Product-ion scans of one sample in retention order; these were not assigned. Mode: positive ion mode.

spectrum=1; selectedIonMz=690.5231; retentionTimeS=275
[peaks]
101.021=3%; 104.028=5%; 123.041=3%; 123.079=7%; 133.048=3%;
137.022=4%; 153.023=4%; 193.051=3%; 241.088=3%; 251.106=5%;
255.099=6%; 283.245=4%; 293.200=4%; 297.264=8%; 367.143=7%;
369.134=4%; 441.239=4%; 475.287=4%; 505.323=5%; 523.278=3%;
607.525=14%; 608.529=5%; 687.432=13%; 687.477=8%; 687.593=3%;
688.509=5%; 688.591=6%; 690.525=100%

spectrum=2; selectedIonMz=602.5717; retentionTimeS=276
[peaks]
255.212=7%; 283.246=100%; 284.249=19%; 311.280=7%

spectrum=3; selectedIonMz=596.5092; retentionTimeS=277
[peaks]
83.039=23%; 89.015=94%; 133.050=100%; 141.131=23%; 165.017=14%;
171.110=15%; 177.085=22%; 181.057=21%; 195.075=17%; 197.052=19%;
227.178=77%; 283.245=46%; 309.306=19%; 310.297=33%; 311.132=15%;
312.307=16%; 323.133=21%; 353.144=15%; 383.194=14%; 423.205=16%;
513.401=14%; 557.311=32%; 565.908=21%; 579.481=25%; 593.266=17%;
593.430=19%; 593.509=50%; 594.509=41%

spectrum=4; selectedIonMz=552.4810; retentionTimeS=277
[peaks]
71.036=4%; 73.016=3%; 83.041=3%; 85.056=4%; 89.016=13%;
107.030=3%; 123.043=3%; 124.076=5%; 133.050=23%; 141.129=4%;
177.083=7%; 179.039=4%; 195.098=3%; 197.051=3%; 227.178=100%;
228.180=19%; 242.119=3%; 283.157=4%; 283.244=16%; 423.199=3%;
479.261=3%; 535.455=6%; 536.451=3%; 549.286=4%; 549.415=6%;
550.298=3%; 550.420=3%; 550.625=15%

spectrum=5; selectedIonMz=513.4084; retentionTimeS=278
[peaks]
95.041=1%; 97.059=1%; 121.025=1%; 123.005=2%; 173.050=1%;
179.042=1%; 195.075=1%; 209.052=1%; 237.086=1%; 253.082=1%;
255.134=1%; 265.103=1%; 267.106=1%; 283.096=1%; 291.128=1%;
323.134=1%; 357.137=1%; 371.151=1%; 510.305=2%; 511.280=1%;
511.330=1%; 511.395=26%; 513.409=100%

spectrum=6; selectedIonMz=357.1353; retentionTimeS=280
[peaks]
95.044=4%; 101.017=5%; 102.045=4%; 112.009=4%; 132.031=5%;
137.060=8%; 179.074=5%; 181.052=5%; 189.107=5%; 209.053=6%;
284.275=22%; 285.279=6%; 287.923=4%; 354.360=32%; 355.264=7%;
355.362=20%; 357.134=100%

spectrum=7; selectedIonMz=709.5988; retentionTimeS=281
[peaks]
85.054=1%; 101.019=1%; 124.050=3%; 223.073=1%; 237.090=1%;
269.232=1%; 297.269=1%; 298.266=3%; 299.275=1%; 323.142=1%;
341.144=1%; 357.132=1%; 433.184=1%; 551.342=1%; 706.588=1%;
707.399=1%; 707.477=1%; 707.554=1%; 707.619=1%; 709.598=100%

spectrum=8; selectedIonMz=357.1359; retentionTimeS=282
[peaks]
109.060=6%; 123.005=5%; 149.097=4%; 163.081=5%; 201.136=7%;
228.966=5%; 354.361=6%; 355.196=5%; 355.268=9%; 355.358=5%;
357.134=100%

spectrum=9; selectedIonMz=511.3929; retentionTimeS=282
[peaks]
89.016=5%; 97.022=5%; 107.042=4%; 121.067=5%; 123.080=5%;
151.114=8%; 165.134=4%; 180.080=4%; 181.056=7%; 193.059=4%;
195.074=5%; 197.053=6%; 207.073=4%; 209.055=9%; 223.072=6%;
235.110=4%; 237.094=5%; 249.093=4%; 251.113=4%; 281.119=4%;
351.170=5%; 365.178=4%; 508.279=5%; 508.324=8%; 508.581=6%;
509.239=4%; 509.302=22%; 511.393=100%

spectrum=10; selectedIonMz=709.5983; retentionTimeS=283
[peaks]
88.069=1%; 111.005=1%; 119.051=1%; 123.005=1%; 124.049=2%;
144.015=1%; 197.052=1%; 209.054=1%; 233.132=1%; 269.227=1%;
270.231=1%; 297.268=1%; 298.271=1%; 299.267=1%; 333.196=1%;
357.135=1%; 371.155=1%; 379.149=1%; 409.171=1%; 495.256=1%;
571.351=1%; 706.404=1%; 706.606=1%; 707.396=1%; 707.470=1%;
707.565=1%; 707.628=1%; 709.598=100%

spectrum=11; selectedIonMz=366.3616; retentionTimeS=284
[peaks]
88.034=4%; 102.051=8%; 109.025=5%; 111.043=4%; 119.049=4%;
121.063=7%; 123.005=6%; 123.042=10%; 130.086=5%; 137.022=6%;
139.040=4%; 152.039=4%; 163.042=5%; 193.059=5%; 199.943=4%;
221.091=4%; 233.097=4%; 235.107=4%; 255.103=4%; 284.278=100%;
285.281=12%; 307.137=6%; 309.119=4%; 309.157=4%; 366.362=20%

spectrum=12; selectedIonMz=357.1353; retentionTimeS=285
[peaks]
87.001=5%; 95.044=5%; 111.004=5%; 111.042=7%; 121.066=5%;
123.044=5%; 147.084=5%; 169.056=6%; 197.053=5%; 209.055=5%;
355.272=8%; 357.135=100%

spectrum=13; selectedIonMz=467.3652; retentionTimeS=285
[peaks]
81.025=2%; 95.043=2%; 111.077=2%; 113.024=2%; 124.053=2%;
130.122=2%; 137.061=2%; 139.007=1%; 139.042=2%; 165.062=2%;
181.056=3%; 193.061=2%; 195.077=2%; 203.027=1%; 209.054=3%;
214.230=2%; 217.088=2%; 236.148=2%; 237.087=2%; 293.151=3%;
298.330=2%; 419.214=1%; 464.299=1%; 464.343=2%; 465.229=3%;
465.271=8%; 465.354=2%; 467.366=100%

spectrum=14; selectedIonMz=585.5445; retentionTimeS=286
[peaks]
165.060=5%; 191.080=7%; 209.089=2%; 211.071=3%; 235.076=2%;
253.088=3%; 255.210=11%; 283.246=100%; 284.249=18%; 311.278=9%;
312.283=3%

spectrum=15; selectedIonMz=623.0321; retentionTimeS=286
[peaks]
269.920=4%; 329.946=4%; 331.941=11%; 333.939=4%; 351.954=7%;
353.945=4%; 393.960=17%; 395.956=4%; 413.966=13%; 415.965=11%;
455.980=20%; 475.988=17%; 477.984=38%; 478.983=4%; 494.005=4%;
540.004=91%; 541.007=11%; 558.014=36%; 559.017=4%; 621.428=8%;
623.032=100%

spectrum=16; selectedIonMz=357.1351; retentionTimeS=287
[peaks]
87.001=6%; 87.975=6%; 109.064=5%; 122.057=5%; 133.065=5%;
139.079=5%; 142.904=32%; 209.051=7%; 355.143=30%; 355.271=8%;
357.135=100%

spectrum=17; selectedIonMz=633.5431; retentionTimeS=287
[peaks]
177.085=1%; 233.129=1%; 265.087=1%; 309.266=1%; 329.140=1%;
568.362=1%; 633.543=100%

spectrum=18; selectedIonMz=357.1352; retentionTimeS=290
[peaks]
87.977=12%; 97.022=10%; 109.061=6%; 121.064=7%; 123.005=6%;
123.041=11%; 124.050=9%; 135.046=6%; 142.904=62%; 160.912=6%;
354.358=5%; 355.141=71%; 357.133=100%

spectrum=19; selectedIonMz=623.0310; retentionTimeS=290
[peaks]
291.920=5%; 329.945=6%; 331.939=8%; 351.949=6%; 373.951=7%;
393.961=16%; 395.959=4%; 413.971=9%; 415.963=12%; 455.981=15%;
457.974=5%; 475.988=21%; 476.991=4%; 477.984=34%; 478.987=4%;
540.003=99%; 541.003=12%; 558.014=31%; 621.421=7%; 623.033=100%

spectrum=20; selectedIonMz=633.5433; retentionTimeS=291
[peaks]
630.505=1%; 633.543=100%

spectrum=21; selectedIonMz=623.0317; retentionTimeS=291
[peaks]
289.929=6%; 292.906=4%; 309.936=5%; 311.936=7%; 331.937=13%;
351.951=9%; 353.940=4%; 393.963=28%; 395.962=5%; 413.969=11%;
415.962=12%; 455.978=21%; 457.972=6%; 475.989=27%; 477.984=35%;
540.003=80%; 541.003=9%; 558.016=28%; 621.426=5%; 623.031=100%

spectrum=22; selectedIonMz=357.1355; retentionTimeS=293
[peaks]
97.022=11%; 109.025=10%; 119.048=7%; 123.002=11%; 123.042=9%;
135.042=8%; 137.023=11%; 142.904=80%; 144.902=13%; 169.057=10%;
177.092=7%; 209.051=6%; 355.140=77%; 357.136=100%

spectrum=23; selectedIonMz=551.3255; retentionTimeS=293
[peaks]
109.063=10%; 118.086=7%; 121.064=8%; 123.005=14%; 123.041=8%;
123.084=10%; 149.025=5%; 150.031=8%; 151.046=5%; 167.075=5%;
177.061=8%; 217.080=8%; 251.022=9%; 251.106=11%; 307.127=5%;
327.064=59%; 328.069=12%; 383.132=98%; 384.133=23%; 439.196=100%;
440.198=38%; 441.203=5%; 493.273=7%; 493.307=6%; 495.262=11%;
521.289=5%; 549.295=14%; 549.349=13%

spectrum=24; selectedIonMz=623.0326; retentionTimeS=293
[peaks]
289.926=9%; 290.905=4%; 331.939=6%; 351.947=5%; 353.945=5%;
373.952=4%; 393.962=11%; 413.967=12%; 415.963=10%; 455.981=17%;
457.977=4%; 475.987=18%; 477.983=37%; 478.984=4%; 540.004=91%;
541.007=10%; 558.013=31%; 621.414=4%; 623.031=100%

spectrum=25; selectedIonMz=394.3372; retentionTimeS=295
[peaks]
134.061=16%; 135.064=1%; 251.146=1%; 322.238=6%; 323.245=4%;
324.250=1%; 394.337=100%

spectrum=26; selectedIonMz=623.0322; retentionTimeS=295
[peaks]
289.925=7%; 290.909=4%; 297.263=4%; 309.940=4%; 329.943=4%;
331.938=10%; 349.955=4%; 351.948=7%; 353.945=7%; 373.951=6%;
393.961=22%; 394.963=4%; 413.967=11%; 415.964=12%; 455.981=15%;
457.976=5%; 475.987=20%; 477.987=30%; 478.977=5%; 540.004=91%;
541.006=12%; 558.015=34%; 620.532=5%; 621.420=5%; 623.033=100%

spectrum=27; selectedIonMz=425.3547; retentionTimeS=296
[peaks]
71.038=28%; 81.024=16%; 83.040=5%; 85.057=31%; 97.058=4%;
109.025=22%; 109.059=4%; 121.064=6%; 123.002=5%; 123.080=8%;
124.045=9%; 127.038=26%; 133.052=4%; 155.038=100%; 156.040=9%;
173.052=9%; 177.062=5%; 180.058=5%; 235.105=9%; 237.088=12%;
251.068=7%; 293.117=5%; 295.132=9%; 383.154=5%; 385.161=4%;
386.176=5%; 423.190=4%; 423.220=5%

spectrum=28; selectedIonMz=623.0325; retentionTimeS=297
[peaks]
289.926=5%; 291.922=7%; 297.262=4%; 331.940=12%; 351.949=4%;
353.942=7%; 391.966=5%; 393.959=22%; 395.958=5%; 413.969=13%;
415.963=14%; 455.982=17%; 457.977=5%; 475.987=20%; 477.984=34%;
540.004=90%; 541.003=11%; 558.013=42%; 559.020=5%; 623.032=100%

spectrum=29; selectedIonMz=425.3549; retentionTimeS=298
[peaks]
71.037=18%; 81.025=19%; 85.056=16%; 95.042=3%; 109.025=41%;
110.066=2%; 123.044=2%; 124.046=3%; 127.039=44%; 139.042=3%;
155.038=100%; 156.042=11%; 173.050=7%; 177.061=2%; 179.041=3%;
181.054=5%; 183.039=2%; 193.055=2%; 209.054=2%; 237.090=5%;
238.095=2%; 251.101=3%; 279.102=2%; 295.138=2%; 423.195=3%;
423.228=4%

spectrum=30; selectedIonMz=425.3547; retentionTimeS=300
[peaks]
71.037=24%; 72.041=3%; 81.024=42%; 82.026=2%; 85.056=35%;
86.060=3%; 97.021=2%; 109.025=42%; 110.029=3%; 127.038=36%;
128.043=6%; 155.038=100%; 156.043=13%; 173.049=5%; 179.039=2%;
209.054=3%; 223.072=2%; 237.085=2%; 255.065=2%; 385.172=3%;
423.220=2%

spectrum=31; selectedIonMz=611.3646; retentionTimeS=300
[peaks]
367.133=2%; 387.104=11%; 388.110=3%; 443.169=37%; 444.174=13%;
499.235=100%; 500.238=35%; 501.241=7%; 555.300=24%; 556.306=9%;
608.530=3%; 611.364=6%

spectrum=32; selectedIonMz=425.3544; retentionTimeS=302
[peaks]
71.037=11%; 81.024=20%; 85.056=15%; 109.025=34%; 110.028=3%;
127.038=34%; 128.043=3%; 139.079=2%; 155.038=100%; 156.042=9%;
173.051=3%; 203.104=3%; 312.217=2%

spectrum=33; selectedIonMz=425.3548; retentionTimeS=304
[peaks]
71.037=11%; 81.024=22%; 82.029=2%; 85.056=16%; 109.025=28%;
110.027=2%; 127.039=31%; 128.042=3%; 155.038=100%; 156.041=7%;
173.051=3%

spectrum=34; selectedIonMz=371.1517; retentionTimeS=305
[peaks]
95.045=6%; 121.062=8%; 137.061=8%; 222.099=6%; 311.123=5%;
311.280=6%; 368.411=23%; 369.235=5%; 369.289=7%; 369.424=6%;
371.154=100%

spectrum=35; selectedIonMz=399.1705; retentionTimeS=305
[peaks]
109.025=3%; 121.062=3%; 123.041=5%; 142.904=21%; 148.046=2%;
175.092=3%; 177.062=3%; 209.054=5%; 267.103=5%; 296.281=4%;
319.206=9%; 397.302=3%; 399.170=100%

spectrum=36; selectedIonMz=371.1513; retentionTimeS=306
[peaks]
109.060=4%; 121.067=6%; 123.007=6%; 145.067=5%; 185.051=4%;
255.098=5%; 263.105=5%; 368.419=16%; 369.286=9%; 369.378=6%;
369.412=8%; 371.153=100%

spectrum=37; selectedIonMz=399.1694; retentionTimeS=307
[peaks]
83.041=5%; 97.022=6%; 109.024=8%; 123.005=6%; 124.053=4%;
141.060=4%; 142.905=26%; 161.064=4%; 169.056=5%; 183.036=4%;
209.055=8%; 255.098=3%; 296.274=4%; 320.209=5%; 399.169=100%

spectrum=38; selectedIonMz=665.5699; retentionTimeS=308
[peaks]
113.018=1%; 119.048=1%; 143.074=1%; 173.123=1%; 181.054=1%;
227.111=1%; 297.263=1%; 298.266=1%; 299.265=1%; 371.150=1%;
383.132=2%; 439.198=3%; 440.198=1%; 447.333=2%; 448.340=1%;
479.205=1%; 495.264=9%; 496.266=3%; 551.327=6%; 552.321=3%;
553.340=1%; 607.384=2%; 608.404=1%; 663.369=1%; 663.457=2%;
663.580=1%; 665.570=100%

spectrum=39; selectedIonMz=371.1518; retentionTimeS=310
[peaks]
123.006=5%; 130.121=25%; 139.039=7%; 236.747=5%; 256.245=14%;
312.310=22%; 313.319=17%; 368.377=100%; 369.293=5%; 369.381=32%;
371.150=78%

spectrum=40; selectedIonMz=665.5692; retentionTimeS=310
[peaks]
99.005=1%; 115.069=1%; 123.043=1%; 137.022=1%; 173.121=1%;
181.057=1%; 241.121=1%; 259.146=1%; 269.225=1%; 298.263=1%;
299.274=1%; 337.142=1%; 369.891=1%; 371.142=1%; 439.198=2%;
447.334=1%; 495.263=7%; 496.266=3%; 505.284=1%; 551.324=5%;
552.329=3%; 607.391=3%; 651.362=1%; 663.458=2%; 663.576=1%;
665.570=100%

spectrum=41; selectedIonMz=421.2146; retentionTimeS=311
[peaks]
71.038=9%; 81.024=36%; 85.056=5%; 93.026=2%; 95.043=4%;
109.025=43%; 123.076=2%; 127.038=37%; 134.048=2%; 155.038=92%;
159.089=3%; 171.034=2%; 173.048=7%; 207.073=2%; 223.105=2%;
341.254=100%; 342.254=19%; 363.156=4%; 419.192=3%; 419.258=4%

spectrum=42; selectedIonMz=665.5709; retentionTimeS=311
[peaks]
173.125=1%; 181.053=1%; 297.266=1%; 298.261=1%; 383.126=1%;
439.196=2%; 440.204=1%; 495.263=5%; 496.263=2%; 497.264=1%;
551.329=3%; 552.326=1%; 607.390=1%; 608.404=1%; 663.458=1%;
665.570=100%

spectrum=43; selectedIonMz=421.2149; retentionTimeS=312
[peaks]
81.023=13%; 85.054=5%; 109.024=21%; 127.038=16%; 155.038=37%;
173.054=3%; 341.254=100%; 342.257=20%; 343.262=3%; 419.264=5%

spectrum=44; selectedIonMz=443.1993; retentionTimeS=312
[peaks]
81.023=3%; 109.026=4%; 123.004=2%; 124.050=3%; 125.020=2%;
127.040=3%; 137.022=2%; 142.906=15%; 144.897=2%; 149.061=4%;
155.037=4%; 165.056=2%; 173.051=2%; 181.055=3%; 237.089=1%;
278.140=1%; 311.131=2%; 363.236=6%; 364.239=1%; 440.318=1%;
441.223=2%; 441.343=2%; 443.199=100%

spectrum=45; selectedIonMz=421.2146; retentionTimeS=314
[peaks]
79.008=3%; 81.024=30%; 85.057=5%; 95.044=2%; 109.025=32%;
109.059=3%; 123.004=3%; 127.040=20%; 155.038=57%; 173.051=3%;
209.056=3%; 341.253=100%; 342.256=21%; 343.256=3%; 419.203=3%

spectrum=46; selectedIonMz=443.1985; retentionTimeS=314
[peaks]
95.005=3%; 107.044=2%; 109.025=3%; 121.064=3%; 123.002=9%;
123.043=6%; 137.020=4%; 142.905=23%; 151.042=4%; 155.036=3%;
160.916=2%; 179.040=2%; 181.056=6%; 195.074=2%; 235.109=3%;
237.086=4%; 251.107=3%; 309.149=2%; 321.197=3%; 345.178=2%;
363.241=7%; 441.310=3%; 441.351=2%; 443.200=100%

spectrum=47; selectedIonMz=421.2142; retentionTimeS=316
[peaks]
71.037=8%; 81.025=45%; 85.060=6%; 97.023=11%; 109.026=34%;
115.037=5%; 123.004=7%; 123.043=9%; 127.040=44%; 137.057=6%;
147.046=6%; 152.048=6%; 155.038=100%; 173.050=9%; 179.039=9%;
181.052=7%; 237.092=6%; 277.122=8%; 321.130=9%; 341.253=65%;
342.259=14%; 361.214=9%; 362.186=6%; 363.131=5%; 363.234=5%;
365.141=6%; 419.228=15%; 419.325=7%

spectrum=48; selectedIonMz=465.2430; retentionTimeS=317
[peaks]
237.088=3%; 385.282=100%; 386.285=23%; 387.289=5%; 463.214=2%;
463.262=5%

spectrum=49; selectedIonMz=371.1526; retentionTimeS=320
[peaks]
88.030=4%; 102.051=7%; 109.062=8%; 123.083=3%; 137.020=3%;
151.115=3%; 173.144=3%; 176.089=2%; 181.058=4%; 197.058=3%;
200.175=3%; 368.379=100%; 369.128=3%; 369.189=3%; 369.284=7%;
369.380=48%; 371.151=21%

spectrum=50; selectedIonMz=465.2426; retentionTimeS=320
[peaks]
85.056=3%; 88.068=4%; 98.941=2%; 122.061=3%; 123.004=6%;
177.063=3%; 179.075=3%; 179.099=3%; 195.072=3%; 197.054=2%;
203.081=3%; 213.082=3%; 219.080=3%; 221.092=5%; 265.089=6%;
277.120=3%; 293.117=4%; 333.266=3%; 365.176=3%; 385.173=10%;
385.283=100%; 386.286=19%; 387.275=3%; 462.248=4%; 463.247=11%;
463.291=6%; 463.371=3%; 465.239=10%

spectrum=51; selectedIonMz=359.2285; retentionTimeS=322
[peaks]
111.038=5%; 113.024=4%; 121.064=4%; 123.044=4%; 179.076=5%;
357.254=10%; 359.229=100%

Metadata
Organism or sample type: Pseudo-nitzschia multistriata
MS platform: impact HD
Sample: material: culture supernatant (exometabolome); extract: methanol; C18 solid phase extraction
Data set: Pseudo-nitzschia multistriata
Tags: Pseudo-nitzschia, Natural Products, Endometabolome, Exometabolome
